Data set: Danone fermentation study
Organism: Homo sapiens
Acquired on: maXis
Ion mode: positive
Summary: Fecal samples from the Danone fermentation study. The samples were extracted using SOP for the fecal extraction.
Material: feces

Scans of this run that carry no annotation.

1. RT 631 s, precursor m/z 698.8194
{[87.044,66], [99.081,87], [117.091,100], [157.120,41], [175.135,43], [186.124,39], [233.177,51], [247.834,30], [248.171,32], [267.177,38], [287.189,31], [313.200,39], [325.224,56], [351.225,29], [389.255,58], [390.242,28], [409.271,45], [417.264,59], [438.287,49], [447.291,71], [467.300,61], [467.809,53], [487.328,29], [496.327,83], [503.323,29], [505.333,35], [554.379,29], [559.521,36], [563.382,53], [621.416,46], [679.459,31], [680.474,29], [696.135,75], [696.465,50], [696.519,36], [696.801,38]}

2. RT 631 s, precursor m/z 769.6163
{[81.031,1], [85.063,1], [101.070,3], [164.079,1], [255.165,2], [283.269,2], [284.272,2], [291.865,2], [311.956,2], [343.285,2], [417.231,2], [425.173,1], [641.488,2], [646.655,1], [684.399,2], [701.511,3], [702.511,3], [704.526,1], [707.163,1], [709.851,1], [711.490,2], [712.932,2], [725.535,1], [759.867,2], [765.550,2], [765.636,3], [766.551,2], [766.620,7], [767.551,4], [767.597,4], [767.777,1], [769.615,100]}

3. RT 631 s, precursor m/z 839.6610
{[229.106,2], [229.140,2], [283.165,2], [310.281,3], [417.238,6], [449.328,2], [551.325,2], [553.350,4], [557.399,3], [559.524,2], [565.420,2], [570.049,2], [581.416,4], [583.432,3], [597.703,2], [679.518,4], [701.518,8], [702.522,4], [728.498,2], [773.571,2], [820.540,2], [821.542,2], [835.631,7], [835.695,6], [836.488,2], [836.539,5], [836.643,6], [836.710,4], [837.024,2], [837.067,3], [837.507,4], [837.581,4], [837.633,7], [838.080,2], [839.659,100]}

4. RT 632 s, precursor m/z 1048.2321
{[99.081,1], [157.121,1], [175.133,2], [203.130,1], [389.243,1], [447.289,1], [487.338,1], [505.332,1], [506.338,1], [563.375,2], [621.414,1], [622.427,1], [679.462,1], [680.470,1], [737.508,2], [795.541,2], [796.553,1], [853.586,2], [854.589,1], [911.613,2], [969.658,1], [970.675,1], [1024.195,2], [1024.695,1], [1037.264,1], [1044.124,1], [1044.222,6], [1044.731,8], [1045.139,1], [1045.245,15], [1045.617,1], [1045.749,19], [1046.249,12], [1046.567,1], [1046.705,31], [1048.229,100]}

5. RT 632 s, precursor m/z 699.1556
{[81.032,30], [87.044,74], [117.091,78], [137.107,30], [157.122,32], [175.134,100], [186.125,33], [200.123,40], [215.149,32], [233.172,31], [247.838,33], [267.178,99], [313.196,34], [325.214,32], [360.252,31], [380.247,38], [387.250,28], [389.243,35], [417.254,32], [438.293,47], [447.290,78], [466.306,34], [467.305,58], [467.815,30], [496.325,37], [496.832,40], [505.331,58], [516.351,32], [525.348,39], [563.382,52], [564.377,34], [621.419,30], [679.453,67], [690.989,34], [696.481,32], [696.522,29]}

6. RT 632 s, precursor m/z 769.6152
{[235.129,3], [235.815,1], [284.270,4], [365.233,2], [418.224,1], [481.340,3], [484.304,2], [485.286,1], [487.299,3], [493.967,1], [511.307,1], [513.334,1], [528.572,1], [641.505,3], [701.511,2], [721.495,2], [740.225,2], [748.845,1], [765.612,3], [766.604,4], [766.666,3], [767.042,1], [767.245,1], [767.451,2], [767.512,3], [767.599,4], [767.785,2], [767.865,3], [769.616,100]}

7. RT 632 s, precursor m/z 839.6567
{[81.030,2], [99.080,3], [135.040,2], [186.083,2], [309.282,6], [310.284,2], [342.232,3], [345.207,3], [434.966,2], [531.417,2], [559.501,2], [560.514,2], [579.375,2], [583.432,3], [679.532,2], [701.507,5], [706.824,2], [707.457,2], [721.571,2], [797.516,2], [810.542,2], [820.549,3], [820.904,2], [821.545,2], [822.235,2], [835.678,5], [835.738,3], [836.519,3], [836.634,5], [836.714,4], [837.053,2], [837.587,5], [837.652,12], [837.839,2], [839.659,100]}

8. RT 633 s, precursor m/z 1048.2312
{[87.044,2], [117.093,1], [157.106,1], [175.133,1], [233.163,1], [313.197,1], [447.291,1], [505.336,2], [563.376,1], [621.418,2], [648.440,1], [679.464,2], [680.467,1], [737.501,2], [738.506,1], [795.536,1], [853.574,3], [911.643,1], [912.627,1], [969.666,1], [970.655,1], [1023.723,1], [1024.187,1], [1038.247,1], [1043.753,1], [1044.230,4], [1044.549,1], [1044.725,6], [1045.096,1], [1045.248,12], [1045.637,1], [1045.754,16], [1046.254,9], [1046.576,1], [1046.704,24], [1048.229,100]}

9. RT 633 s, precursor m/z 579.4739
{[81.033,3], [87.043,6], [117.091,2], [148.121,2], [164.151,3], [237.017,3], [258.162,3], [266.095,2], [282.286,5], [295.168,2], [295.204,31], [296.208,7], [297.202,2], [313.022,3], [325.211,2], [327.209,2], [337.110,2], [519.319,2], [530.200,2], [559.386,3], [560.551,3], [561.529,2], [574.589,3], [576.377,4], [576.428,5], [576.713,2], [577.304,4], [577.490,3], [579.477,100]}

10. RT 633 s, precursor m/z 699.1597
{[81.031,36], [87.043,72], [99.080,87], [101.096,48], [115.076,29], [117.090,92], [157.122,74], [175.136,65], [186.126,60], [215.146,42], [233.173,29], [247.831,100], [248.162,29], [267.174,81], [273.184,44], [305.872,64], [306.204,28], [371.238,28], [389.256,94], [409.267,66], [409.762,30], [413.264,31], [438.287,53], [438.791,47], [447.294,67], [448.302,30], [467.309,55], [495.321,29], [496.330,62], [505.340,63], [545.365,36], [554.377,45], [563.383,54], [621.415,53], [641.533,29], [679.460,66]}

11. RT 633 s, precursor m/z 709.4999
{[365.135,5], [641.512,5], [642.516,2], [705.802,4], [706.149,75], [706.485,100], [706.820,65], [707.153,33], [707.487,14], [707.822,5]}

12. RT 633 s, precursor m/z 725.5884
{[87.045,3], [258.165,2], [302.205,2], [384.222,3], [387.248,3], [411.358,2], [412.368,3], [415.283,3], [441.312,3], [469.355,3], [495.265,2], [685.431,29], [686.437,15], [705.451,4], [705.483,4], [705.807,3], [706.157,20], [706.487,19], [706.823,16], [707.162,8], [707.502,3], [708.909,2], [721.558,3], [722.510,5], [722.570,3], [722.619,4], [722.856,3], [723.551,8], [723.596,7], [723.847,3], [725.590,100]}

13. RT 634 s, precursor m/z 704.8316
{[99.081,24], [101.097,16], [117.091,55], [175.132,30], [186.125,22], [215.148,24], [233.176,16], [244.166,15], [247.829,21], [267.180,20], [273.186,18], [286.861,15], [305.871,21], [325.218,26], [363.914,15], [365.137,32], [383.263,14], [389.250,19], [409.264,19], [438.290,19], [438.786,15], [447.293,23], [467.309,34], [496.330,17], [505.333,21], [563.374,21], [621.418,29], [641.508,22], [679.466,35], [698.816,15], [699.152,18], [704.830,100]}

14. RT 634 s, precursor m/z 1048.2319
{[87.043,1], [99.080,1], [117.091,1], [157.116,1], [233.169,1], [313.199,1], [389.255,1], [447.290,2], [505.331,2], [563.380,1], [621.414,2], [622.425,1], [679.468,1], [680.461,2], [680.519,1], [737.507,3], [738.510,1], [795.535,2], [796.546,1], [853.575,1], [853.601,1], [854.590,1], [911.632,3], [969.673,1], [1024.200,1], [1027.719,2], [1044.173,1], [1044.227,1], [1044.724,2], [1045.247,8], [1045.429,1], [1045.753,10], [1046.254,9], [1046.707,15], [1048.231,100]}

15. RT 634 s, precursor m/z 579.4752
{[163.106,3], [203.179,3], [225.136,3], [225.165,3], [250.137,3], [261.105,3], [263.250,2], [274.880,4], [289.132,3], [295.205,18], [296.211,2], [299.311,4], [315.177,2], [319.196,3], [325.203,4], [339.099,2], [346.170,2], [369.288,3], [390.938,3], [411.086,2], [445.236,5], [449.925,3], [560.551,2], [564.988,2], [572.865,2], [573.878,3], [576.315,3], [576.416,5], [576.568,5], [576.661,2], [576.982,2], [577.331,3], [577.404,7], [577.526,3], [577.655,2], [579.480,100]}

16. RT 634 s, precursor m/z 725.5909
{[197.118,2], [337.103,2], [341.187,3], [344.910,2], [412.368,4], [445.285,2], [472.303,2], [589.476,3], [641.533,2], [685.434,24], [686.436,7], [705.469,2], [706.151,15], [706.355,3], [706.482,14], [706.825,7], [707.148,4], [722.165,3], [722.503,3], [722.636,3], [723.148,2], [723.429,2], [723.508,5], [723.595,6], [725.591,100]}

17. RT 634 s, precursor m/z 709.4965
{[365.137,5], [641.511,3], [705.801,3], [706.149,83], [706.485,100], [706.820,66], [707.156,32], [707.491,13], [707.822,3]}

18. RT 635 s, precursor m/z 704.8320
{[81.030,16], [87.044,24], [99.079,22], [101.097,15], [117.091,33], [175.134,18], [186.124,17], [244.164,20], [267.179,21], [273.186,21], [286.860,19], [305.872,28], [325.221,24], [363.917,21], [365.134,46], [371.241,15], [389.253,29], [409.267,17], [438.290,22], [447.293,27], [467.308,22], [496.329,22], [505.337,26], [525.351,14], [563.383,27], [621.417,25], [679.467,24], [698.825,15], [699.154,23], [704.836,100]}

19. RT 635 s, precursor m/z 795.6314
{[101.067,3], [117.094,3], [200.154,2], [206.144,3], [274.171,2], [309.289,2], [319.199,2], [382.227,2], [438.290,2], [438.794,3], [467.310,2], [467.826,2], [485.279,4], [486.296,2], [512.347,3], [514.331,2], [516.673,2], [525.358,3], [554.385,2], [582.420,2], [641.508,2], [647.450,2], [689.445,3], [737.511,2], [747.482,4], [748.489,4], [791.313,2], [791.534,5], [792.034,3], [792.520,3], [792.638,3], [793.500,25], [793.609,11], [795.631,100]}

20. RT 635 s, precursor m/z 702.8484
{[87.044,45], [99.081,70], [117.091,100], [157.124,55], [175.133,40], [215.144,40], [233.176,50], [247.831,63], [267.178,60], [273.190,53], [305.872,64], [306.209,57], [325.220,43], [363.913,49], [380.249,41], [389.253,73], [409.266,89], [409.765,39], [429.285,40], [438.288,80], [447.295,100], [467.307,54], [496.330,83], [496.832,44], [505.336,59], [525.349,56], [563.374,59], [583.393,49], [621.418,89], [679.462,97], [699.484,53]}

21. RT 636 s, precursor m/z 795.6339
{[87.047,2], [99.080,2], [101.070,3], [157.121,2], [233.177,2], [247.823,1], [265.794,2], [285.191,2], [305.869,2], [309.276,4], [310.292,2], [313.201,2], [356.409,1], [411.800,2], [452.783,2], [511.333,2], [513.318,2], [513.348,2], [559.521,3], [563.370,2], [571.872,2], [584.400,2], [670.448,3], [692.485,2], [706.493,3], [747.499,5], [753.685,2], [791.544,2], [791.598,1], [792.036,4], [792.570,3], [792.625,3], [793.403,2], [793.493,21], [793.617,5], [795.632,100]}

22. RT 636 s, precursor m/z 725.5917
{[87.043,2], [117.095,2], [284.264,2], [293.167,2], [401.231,3], [411.363,3], [587.469,2], [588.526,2], [650.383,2], [685.432,18], [686.445,10], [687.440,3], [705.478,2], [706.147,19], [706.491,21], [706.819,7], [707.149,2], [707.486,2], [707.525,2], [709.075,2], [721.542,2], [722.553,2], [722.614,2], [723.558,9], [723.655,2], [723.826,3], [725.591,100]}

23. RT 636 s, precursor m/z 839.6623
{[87.046,2], [175.130,1], [280.265,2], [309.280,6], [310.284,6], [367.008,1], [369.232,1], [384.389,2], [438.822,1], [442.802,1], [473.288,1], [519.238,1], [540.378,1], [557.400,2], [561.380,2], [581.424,1], [682.637,2], [691.809,1], [771.619,1], [821.043,1], [822.219,2], [835.588,2], [835.648,2], [835.687,3], [836.092,2], [836.569,2], [836.639,2], [836.722,3], [837.035,2], [837.239,1], [837.516,1], [837.575,4], [837.653,5], [837.710,2], [838.053,1], [839.659,100]}

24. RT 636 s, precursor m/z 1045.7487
{[99.079,17], [117.092,25], [206.147,7], [389.250,15], [445.283,7], [447.294,10], [505.327,11], [563.378,22], [564.384,7], [621.420,24], [679.467,20], [680.455,10], [737.497,16], [738.533,7], [795.553,47], [796.550,13], [853.602,18], [854.607,10], [911.622,24], [912.620,8], [967.167,7], [969.657,12], [970.668,11], [1023.695,9], [1024.214,13], [1028.726,7], [1042.768,13], [1043.265,12], [1044.219,9], [1045.754,100]}

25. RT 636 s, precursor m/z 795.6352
{[151.111,2], [215.149,1], [244.170,2], [257.150,2], [273.178,2], [283.259,2], [309.283,2], [310.284,5], [409.280,2], [427.809,1], [438.524,1], [447.292,1], [469.316,2], [476.346,1], [486.295,1], [505.325,1], [536.086,1], [670.943,1], [674.276,1], [677.434,1], [689.450,2], [747.481,3], [748.498,2], [752.291,2], [777.675,2], [791.534,2], [791.588,1], [791.685,3], [792.143,3], [792.641,5], [793.191,2], [793.375,2], [793.492,24], [793.608,8], [793.682,1], [795.633,100]}

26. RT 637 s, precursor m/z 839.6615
{[157.121,1], [245.207,1], [247.835,1], [262.246,1], [288.078,1], [302.182,1], [309.279,4], [310.286,3], [311.286,2], [312.305,1], [337.109,2], [529.358,1], [553.355,1], [579.392,2], [664.638,5], [682.630,4], [772.034,1], [822.218,2], [835.571,2], [835.633,3], [835.707,3], [835.983,1], [836.258,1], [836.553,3], [836.663,3], [836.718,3], [836.904,1], [837.226,1], [837.638,4], [837.746,2], [839.660,100]}

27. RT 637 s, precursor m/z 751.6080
{[151.112,2], [237.106,2], [331.206,2], [365.138,3], [409.267,2], [415.271,2], [460.308,3], [529.323,3], [615.501,18], [616.508,9], [629.747,3], [706.156,5], [707.155,4], [725.156,3], [747.481,3], [747.519,2], [747.582,4], [747.665,3], [748.072,3], [748.138,3], [748.174,4], [748.513,14], [748.586,7], [748.847,2], [749.030,2], [749.178,2], [749.382,2], [749.503,10], [749.603,13], [749.684,5], [749.755,4], [749.840,7], [750.056,2], [751.604,100]}

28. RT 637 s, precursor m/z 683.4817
{[115.071,3], [117.090,3], [126.102,3], [176.088,3], [273.175,3], [337.108,8], [338.111,13], [359.221,3], [361.229,3], [365.142,19], [366.141,23], [367.143,5], [368.110,3], [369.245,4], [370.250,4], [387.245,3], [403.262,3], [566.796,3], [608.409,3], [615.395,5], [615.498,100], [615.563,3], [616.500,45], [617.504,5], [663.456,10], [680.402,3], [680.526,3], [680.960,3], [681.423,5], [681.563,75]}

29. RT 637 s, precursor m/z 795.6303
{[87.045,2], [115.079,1], [175.132,2], [255.159,1], [305.866,1], [309.282,2], [310.274,3], [351.216,1], [355.246,1], [364.262,1], [368.268,1], [395.261,1], [420.665,2], [438.793,1], [456.326,1], [485.288,5], [496.840,1], [513.374,1], [583.892,1], [727.494,1], [747.503,2], [758.027,1], [764.947,1], [791.429,2], [791.612,2], [791.670,3], [792.029,1], [792.537,1], [792.617,2], [792.678,3], [793.190,2], [793.392,2], [793.495,24], [793.600,3], [793.631,3], [795.633,100]}

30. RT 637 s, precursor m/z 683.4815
{[90.979,7], [117.070,3], [247.155,3], [248.162,3], [337.103,10], [338.107,12], [343.194,5], [365.033,2], [365.134,18], [366.139,26], [367.143,7], [389.250,3], [395.263,3], [425.326,5], [439.209,3], [496.259,3], [496.326,3], [511.954,3], [588.144,2], [610.709,3], [615.435,3], [615.496,74], [616.504,29], [617.505,8], [618.508,8], [618.893,3], [664.456,5], [680.388,3], [680.539,7], [680.721,3], [681.471,6], [681.563,100]}

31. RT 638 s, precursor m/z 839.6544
{[81.033,1], [309.280,2], [310.281,4], [311.295,1], [365.143,1], [411.365,1], [528.355,1], [553.350,2], [555.355,1], [557.396,2], [570.430,1], [581.410,2], [595.693,1], [682.633,2], [682.674,2], [705.141,1], [706.486,1], [789.578,1], [820.548,1], [821.910,1], [835.632,2], [835.706,2], [836.101,3], [836.512,2], [836.634,2], [836.709,3], [837.551,2], [837.614,3], [837.659,4], [839.657,100]}

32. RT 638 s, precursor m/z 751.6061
{[90.976,2], [101.071,3], [291.182,2], [309.280,4], [310.278,2], [411.272,2], [413.264,2], [427.226,2], [451.300,3], [463.336,2], [465.337,4], [466.321,2], [615.499,10], [616.509,3], [698.091,2], [706.824,3], [747.591,4], [748.170,4], [748.489,5], [748.596,5], [749.020,4], [749.172,4], [749.464,3], [749.512,12], [749.592,9], [749.837,10], [749.983,3], [751.605,100]}

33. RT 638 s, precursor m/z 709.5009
{[365.137,4], [641.518,12], [642.516,3], [706.152,84], [706.486,100], [706.822,66], [707.155,35], [707.491,11], [707.574,3], [707.819,3]}

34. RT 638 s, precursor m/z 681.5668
{[89.060,2], [115.031,3], [140.152,2], [159.117,2], [175.132,4], [193.128,3], [203.141,2], [211.842,2], [261.125,2], [284.912,2], [285.285,3], [291.208,2], [337.104,11], [338.113,4], [365.072,3], [365.135,58], [366.138,19], [369.251,3], [399.211,2], [412.325,2], [422.317,4], [491.316,2], [615.494,24], [616.498,8], [616.545,2], [617.499,4], [631.405,4], [632.408,3], [666.211,2], [678.090,3], [678.419,19], [678.545,5], [679.409,10], [679.533,6], [679.559,7], [681.564,100]}

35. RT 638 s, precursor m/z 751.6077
{[115.076,2], [207.799,2], [222.134,2], [266.159,2], [308.808,2], [310.283,2], [330.737,2], [358.715,2], [363.913,2], [471.312,3], [524.348,2], [549.675,2], [618.384,2], [658.756,2], [684.377,2], [725.155,2], [747.500,2], [747.582,2], [748.053,2], [748.494,3], [748.580,3], [748.724,2], [748.830,2], [749.179,2], [749.506,5], [749.593,7], [749.799,2], [749.850,3], [751.609,100]}

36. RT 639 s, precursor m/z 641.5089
{[99.082,4], [159.149,5], [183.116,4], [204.088,4], [229.140,9], [233.174,4], [249.121,4], [316.189,5], [322.229,4], [325.200,10], [333.205,4], [337.100,4], [338.281,9], [339.272,4], [381.202,5], [385.264,4], [407.298,3], [447.298,4], [525.350,5], [580.469,6], [611.897,4], [638.576,4], [639.330,4], [639.502,9], [639.553,11], [639.902,5], [641.516,100]}

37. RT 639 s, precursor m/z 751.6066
{[87.044,2], [101.070,2], [123.041,1], [132.986,4], [209.035,1], [227.826,1], [249.017,2], [283.264,2], [287.148,1], [306.209,2], [387.737,2], [438.805,1], [453.291,2], [463.325,2], [471.318,2], [525.855,1], [623.429,1], [680.420,1], [690.472,2], [692.046,1], [703.556,1], [706.812,2], [733.998,1], [747.563,2], [747.614,2], [748.500,7], [749.444,1], [749.483,1], [749.521,5], [749.596,7], [749.846,5], [751.605,100]}

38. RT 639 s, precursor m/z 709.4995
{[365.139,4], [641.515,14], [642.516,7], [706.150,79], [706.485,100], [706.820,67], [707.155,30], [707.487,15], [707.577,6], [707.824,4]}

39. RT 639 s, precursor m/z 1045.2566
{[87.045,19], [99.081,22], [117.091,18], [157.106,16], [206.140,11], [233.178,11], [331.228,11], [371.248,14], [389.258,16], [447.292,26], [448.289,12], [505.339,26], [563.385,19], [564.375,12], [621.420,31], [622.425,23], [679.455,26], [735.490,13], [737.505,55], [738.501,17], [795.537,48], [796.544,26], [853.584,35], [854.585,19], [911.632,37], [912.648,15], [969.691,22], [970.672,19], [1039.921,11], [1042.772,17], [1043.281,12], [1045.260,100]}

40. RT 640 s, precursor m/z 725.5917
{[81.031,2], [87.045,2], [175.138,1], [203.129,1], [247.826,1], [283.262,1], [313.199,1], [325.223,1], [389.250,1], [503.315,1], [685.433,4], [686.439,2], [706.147,2], [706.486,4], [706.811,1], [707.165,2], [722.520,2], [722.657,1], [723.164,3], [723.501,3], [723.572,3], [723.837,4], [725.590,100]}
